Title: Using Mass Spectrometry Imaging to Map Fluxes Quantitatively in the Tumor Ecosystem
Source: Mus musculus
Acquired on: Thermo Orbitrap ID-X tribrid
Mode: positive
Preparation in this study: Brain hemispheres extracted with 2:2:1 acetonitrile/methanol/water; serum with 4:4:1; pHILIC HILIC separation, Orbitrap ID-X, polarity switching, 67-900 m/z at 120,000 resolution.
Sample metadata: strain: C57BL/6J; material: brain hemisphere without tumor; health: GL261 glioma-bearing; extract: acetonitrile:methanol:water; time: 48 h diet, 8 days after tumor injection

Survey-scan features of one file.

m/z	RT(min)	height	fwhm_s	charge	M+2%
478.848	12.95	5.6e3	16	-	-
792.791	12.95	4.6e3	18	-	-
130.086	12.95	4.4e3	14	-	-
816.736	12.95	4.1e3	8	-	-
164.067	12.95	4.1e3	23	-	-
105.954	12.95	4.0e3	23	-	-
658.783	12.95	4.0e3	10	-	-
258.891	12.95	3.9e3	12	-	-
636.801	12.95	3.7e3	18	-	-
434.855	12.95	3.7e3	16	-	-
113.071	12.95	3.7e3	21	-	-
100.112	12.95	3.6e3	66	-	-
96.044	12.95	3.3e3	23	-	-
99.066	12.95	3.2e3	33	-	-
538.815	12.95	3.1e3	14	-	-
97.065	12.95	2.6e3	80	-	-
137.065	12.95	2.6e3	21	-	-
434.846	12.95	2.5e3	31	-	-
128.953	12.99	7.4e4	10	-	-
418.881	12.99	4.8e4	14	-	-
616.827	12.99	1.3e4	12	-	-
280.902	12.99	1.3e4	20	-	-
173.478	12.99	1.1e4	14	-	-
233.915	12.99	1.0e4	27	-	-
114.091	12.99	9.7e3	18	-	-
302.884	12.99	9.3e3	12	-	-
320.894	12.99	9.3e3	14	-	-
235.913	12.99	8.0e3	61	-	-
100.076	12.99	6.4e3	12	-	-
170.117	12.99	4.7e3	35	-	-
168.943	12.99	4.5e3	23	-	-
280.873	12.99	4.1e3	12	-	-
342.876	12.99	4.0e3	12	-	-
396.891	12.99	3.5e3	8	-	-
440.853	12.99	3.4e3	12	-	-
618.802	12.99	3.1e3	14	-	-
132.965	12.99	2.9e3	47	-	-
440.863	13.02	3.4e4	12	-	-
74.096	13.02	2.3e4	29	-	-
121.965	13.02	1.2e4	55	-	-
638.809	13.02	1.1e4	10	-	-
264.894	13.02	9.0e3	10	-	-
660.791	13.02	8.6e3	12	-	-
682.773	13.02	7.9e3	10	-	-
540.822	13.02	7.4e3	10	-	-
500.830	13.02	5.7e3	12	-	-
324.866	13.02	5.0e3	12	-	-
224.906	13.02	3.3e3	12	-	-
814.772	13.02	3.3e3	8	-	-
462.845	13.05	2.7e4	12	-	-
144.984	13.05	7.6e3	12	-	-
546.828	13.05	5.6e3	10	-	-
286.876	13.05	5.5e3	8	-	-
382.869	13.05	4.4e3	8	-	-
364.858	13.05	2.9e3	8	-	-
484.827	13.08	1.4e4	14	-	-
568.810	13.08	5.9e3	12	-	-
590.791	13.08	4.9e3	10	-	-
506.809	13.08	4.9e3	8	-	-
261.121	13.08	3.4e3	31	-	-
652.792	13.08	2.9e3	8	-	-
392.845	13.12	2.3e4	25	-	-
538.828	13.12	1.3e4	23	-	-
622.811	13.12	8.4e3	23	-	-
145.985	13.12	7.9e3	8	-	-
88.076	13.12	7.6e3	23	-	-
72.081	13.12	7.5e3	25	-	-
123.100	13.12	6.7e3	14	-	-
139.123	13.12	6.4e3	49	-	-
158.154	13.12	6.0e3	14	-	-
104.037	13.12	5.8e3	14	-	-
93.040	13.12	4.5e3	12	-	-
125.071	13.12	3.8e3	12	-	-
736.774	13.12	3.7e3	17	-	-
235.080	13.12	3.5e3	31	-	-
582.792	13.12	3.4e3	23	-	-
124.087	13.12	2.6e3	43	-	-
92.036	13.15	2.2e4	18	-	-
476.828	13.15	1.1e4	23	-	-
560.810	13.15	9.0e3	23	-	-
299.959	13.15	7.0e3	35	-	-
644.793	13.15	7.0e3	21	-	-
706.793	13.15	6.3e3	25	-	-
105.045	13.15	5.6e3	14	-	-
103.075	13.15	5.5e3	12	-	-
175.119	13.15	5.1e3	12	-	-
666.775	13.15	4.9e3	21	-	-
432.838	13.15	4.9e3	21	-	-
202.921	13.15	4.8e3	18	-	-
99.066	13.15	4.4e3	14	-	-
790.775	13.15	4.3e3	19	-	-
587.811	13.15	4.2e3	15	-	-
163.133	13.15	4.1e3	10	-	-
126.055	13.15	3.8e3	12	-	-
281.948	13.15	3.7e3	39	-	-
600.828	13.15	3.3e3	17	-	-
498.809	13.15	3.3e3	19	-	-
74.060	13.15	3.0e3	33	-	-
359.888	13.15	2.7e3	16	-	-
274.902	13.18	6.1e3	16	-	-
